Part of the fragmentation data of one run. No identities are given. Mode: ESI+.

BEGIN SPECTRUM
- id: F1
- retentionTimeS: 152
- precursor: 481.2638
mass RelativeIntensity
86.097 1589
132.074 362
132.102 409
158.922 339
239.114 456
240.116 397
242.078 374
261.117 409
293.174 537
301.103 362
309.190 444
333.981 397
335.014 362
361.097 420
362.925 420
368.128 327
386.915 537
393.212 654
416.276 608
470.196 666
478.268 561
481.265 9999
END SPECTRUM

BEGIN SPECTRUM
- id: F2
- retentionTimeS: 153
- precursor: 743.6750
mass RelativeIntensity
197.131 1223
230.080 1243
281.089 893
337.159 1282
345.203 990
382.165 932
497.195 1650
498.199 1088
509.592 912
521.901 1029
579.314 1223
643.976 951
644.016 1223
654.301 951
666.334 912
680.342 1534
680.861 2311
710.882 1165
737.664 1417
738.004 1456
738.692 1515
743.678 9999
END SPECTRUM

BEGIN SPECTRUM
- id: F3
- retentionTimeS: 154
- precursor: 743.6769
mass RelativeIntensity
240.140 590
382.169 1268
487.126 484
509.254 465
554.779 455
578.302 1394
629.473 455
644.014 890
655.268 600
655.312 426
680.344 1568
680.850 735
687.860 445
723.290 455
731.985 745
735.855 571
737.334 561
737.669 716
737.998 774
739.001 619
741.993 561
743.675 9999
END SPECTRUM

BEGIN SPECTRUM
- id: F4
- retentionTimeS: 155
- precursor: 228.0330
mass RelativeIntensity
86.095 822
153.092 1217
178.997 1151
180.071 1578
183.078 526
188.019 1020
210.025 5722
211.031 2697
212.037 1644
228.033 9999
END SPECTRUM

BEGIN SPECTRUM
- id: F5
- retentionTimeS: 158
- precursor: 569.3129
mass RelativeIntensity
127.050 338
138.127 365
197.124 500
221.940 365
226.145 473
228.142 432
290.036 473
333.206 514
343.072 527
399.232 365
419.137 365
429.115 378
433.245 460
449.099 432
455.210 351
467.473 554
493.659 500
513.955 351
518.132 460
536.360 419
548.086 351
569.317 9999
END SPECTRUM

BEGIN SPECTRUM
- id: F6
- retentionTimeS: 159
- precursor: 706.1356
mass RelativeIntensity
173.117 475
274.100 785
344.977 475
353.218 638
368.993 524
382.864 491
384.222 507
428.256 589
454.956 573
455.956 573
488.863 573
496.589 622
536.730 524
543.803 573
550.894 507
594.974 540
644.011 9999
644.999 1211
646.252 573
655.865 605
702.776 491
703.895 867
END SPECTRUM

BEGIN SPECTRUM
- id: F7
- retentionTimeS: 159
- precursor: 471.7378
mass RelativeIntensity
86.095 9999
87.098 1701
132.103 4565
133.103 1244
159.092 649
201.127 631
213.101 832
245.189 2800
257.162 457
278.125 887
296.153 2168
316.131 796
324.146 2837
325.151 851
387.133 485
397.129 640
397.189 1153
397.697 686
406.197 649
407.702 512
435.181 778
453.184 649
END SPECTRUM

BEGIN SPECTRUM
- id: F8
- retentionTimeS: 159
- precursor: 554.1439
mass RelativeIntensity
149.071 4108
179.027 3596
198.080 2265
199.087 1178
210.020 1722
211.019 1238
228.031 9999
281.116 1903
296.139 1117
303.108 1268
357.047 1117
357.105 2024
360.101 2206
374.120 3596
375.148 1238
376.105 1389
378.113 5258
404.060 6493
405.068 2296
406.182 1117
410.080 1540
554.149 8427
END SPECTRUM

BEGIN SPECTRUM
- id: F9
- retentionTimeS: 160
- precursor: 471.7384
mass RelativeIntensity
86.095 9999
87.101 907
132.101 9101
133.106 713
169.076 731
174.127 537
201.124 968
212.037 757
245.188 731
246.186 625
297.118 519
297.156 1127
306.119 924
324.147 1461
325.146 1065
349.654 889
350.154 828
366.158 528
397.185 1346
397.681 942
406.190 643
453.188 1188
END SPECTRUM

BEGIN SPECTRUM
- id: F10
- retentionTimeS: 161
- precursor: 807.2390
mass RelativeIntensity
233.048 2008
237.041 336
239.094 754
251.061 1069
269.068 702
277.038 619
278.044 501
295.049 1260
301.066 465
313.060 1570
471.131 1265
472.134 666
515.124 4956
516.129 2359
517.123 645
532.096 341
533.135 6650
534.138 2406
551.146 9999
552.145 2029
553.066 341
555.141 475
END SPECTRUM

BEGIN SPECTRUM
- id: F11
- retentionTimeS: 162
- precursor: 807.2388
mass RelativeIntensity
187.043 951
189.055 975
233.045 1683
251.057 2317
277.036 1537
279.084 2097
287.037 1048
313.050 1146
373.969 951
471.142 2976
515.122 5170
516.138 4389
517.115 1048
533.127 9999
534.132 2414
535.148 1024
542.082 1146
551.143 8070
552.149 2512
571.077 1097
611.075 1268
644.005 1561
END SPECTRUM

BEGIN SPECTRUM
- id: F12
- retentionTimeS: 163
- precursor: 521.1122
mass RelativeIntensity
140.069 804
178.047 1030
237.092 879
301.121 879
327.072 854
331.047 904
342.083 1156
343.086 1080
345.080 3266
346.074 1356
359.194 904
368.989 879
378.077 980
397.125 1181
398.020 1055
411.152 854
420.246 1080
458.956 829
478.934 1030
489.560 1181
519.108 1055
521.111 9999
END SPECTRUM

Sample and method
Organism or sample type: Homo sapiens
Instrument: maXis
Preparation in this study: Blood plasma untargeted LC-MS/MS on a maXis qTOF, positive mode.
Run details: material: blood plasma; method: LC-MS/MS positive mode maXis; treatment: probe drugs (omeprazole, dextromethorphan, caffeine, midazolam); clinical group: after antibiotics; time: 120 min after dosing
Project: INN - Drug Metabolism Blood
